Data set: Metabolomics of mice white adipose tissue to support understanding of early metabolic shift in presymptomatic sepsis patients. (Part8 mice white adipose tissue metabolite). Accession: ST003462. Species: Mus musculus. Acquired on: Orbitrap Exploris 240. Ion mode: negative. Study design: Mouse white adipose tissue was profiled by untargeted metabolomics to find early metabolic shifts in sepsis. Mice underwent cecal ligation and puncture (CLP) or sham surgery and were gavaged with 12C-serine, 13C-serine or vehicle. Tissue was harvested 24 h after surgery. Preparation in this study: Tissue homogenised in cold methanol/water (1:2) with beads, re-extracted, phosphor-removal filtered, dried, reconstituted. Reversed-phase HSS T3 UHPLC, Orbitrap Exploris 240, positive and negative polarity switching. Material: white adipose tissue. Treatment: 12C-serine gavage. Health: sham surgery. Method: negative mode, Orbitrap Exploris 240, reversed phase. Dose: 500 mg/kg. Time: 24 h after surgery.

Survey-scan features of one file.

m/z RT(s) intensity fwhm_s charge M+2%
349.829 3 8.7e4 6 - -
169.925 4 1.3e5 9 - -
125.899 4 6.1e4 62 - -
219.952 5 7.4e4 11 - -
232.931 5 7.8e4 18 - -
657.717 5 7.3e4 10 - -
451.808 5 3.2e4 13 - -
646.687 5 2.9e4 36 - -
104.929 6 4.5e4 24 - -
494.790 7 1.4e5 16 1 -
349.868 7 7.4e4 11 - -
335.862 7 6.1e4 14 - -
408.789 7 5.3e4 12 - -
195.913 7 3.9e4 14 - -
556.719 7 3.9e4 15 - -
362.875 7 7.8e4 62 1 -
330.887 7 6.7e4 16 1 -
484.789 7 6.1e4 16 - -
509.798 7 4.1e4 12 - -
599.718 7 3.4e4 15 - -
420.790 7 3.4e4 13 - -
658.717 7 2.7e4 10 - -
566.721 7 2.7e4 15 - -
308.864 8 1.4e5 15 - -
182.897 8 1.0e5 18 - -
274.859 8 8.1e4 58 - -
188.933 8 7.8e4 18 - -
334.864 8 7.0e4 13 - -
184.957 8 6.3e4 16 - -
654.720 8 5.1e4 10 - -
263.866 8 4.5e4 56 - -
321.872 8 4.1e4 12 - -
209.927 8 3.7e4 12 - -
102.934 9 1.1e5 40 - -
100.905 9 1.1e5 13 - -
482.790 9 7.4e4 17 - -
500.784 9 4.2e4 5 - -
145.941 10 6.7e4 21 - -
416.847 10 3.3e4 13 - -
159.887 12 8.5e4 16 - -
453.786 12 8.2e4 58 1 -
476.819 12 3.2e4 16 - -
320.859 12 3.2e4 9 - -
257.768 12 3.0e4 19 - -
126.952 12 2.7e4 38 - -
126.881 13 1.2e5 20 - -
138.860 13 8.0e4 17 - -
255.770 13 5.4e4 12 - -
342.871 13 3.9e4 28 - -
198.803 13 3.7e4 9 - -
447.815 13 3.3e4 20 - -
301.885 13 2.7e4 8 - -
253.773 13 2.7e4 14 - -
159.869 14 1.3e5 16 - -
196.941 14 1.1e5 42 - -
199.936 14 6.3e4 46 - -
270.866 15 3.6e4 32 - -
334.838 16 1.0e5 40 - -
416.797 16 7.8e4 32 1 -
236.759 16 5.9e4 13 - -
336.835 16 4.6e4 32 - -
180.879 16 3.5e4 12 - -
562.728 16 3.2e4 16 - -
197.940 17 1.1e5 35 - -
172.938 17 4.7e4 32 - -
168.946 17 4.1e4 30 - -
152.951 17 2.9e4 17 - -
346.865 18 5.9e4 55 - -
146.931 18 5.6e4 63 - -
461.795 20 1.4e5 51 - -
200.933 20 8.5e4 40 - -
343.870 20 2.9e4 25 - -
260.838 20 2.8e4 32 - -
91.912 22 1.1e5 62 - -
252.916 22 9.1e4 60 - -
119.908 22 7.7e4 3 - -
177.845 22 3.8e4 45 - -
543.803 22 3.5e4 23 - -
99.926 22 3.5e4 3 - -
224.921 22 3.2e4 9 - -
171.941 22 2.9e4 50 - -
424.805 22 3.0e4 30 - -
142.947 23 5.1e4 37 - -
462.797 23 3.3e4 42 - -
188.908 23 3.0e4 40 - -
345.868 23 2.9e4 21 - -
418.796 25 3.2e4 54 - -
463.794 27 1.2e5 52 1 -
215.926 27 3.7e4 33 - -
387.794 27 3.0e4 43 - -
332.843 27 2.7e4 16 - -
459.799 27 3.4e4 36 - -
169.907 30 7.7e4 48 - -
169.945 30 3.2e4 36 - -
218.869 30 2.9e4 6 - -
100.905 35 3.5e4 7 - -
145.933 35 3.3e4 6 - -
383.852 35 2.7e4 34 - -
179.842 37 3.6e4 26 - -
145.881 38 6.2e4 49 - -
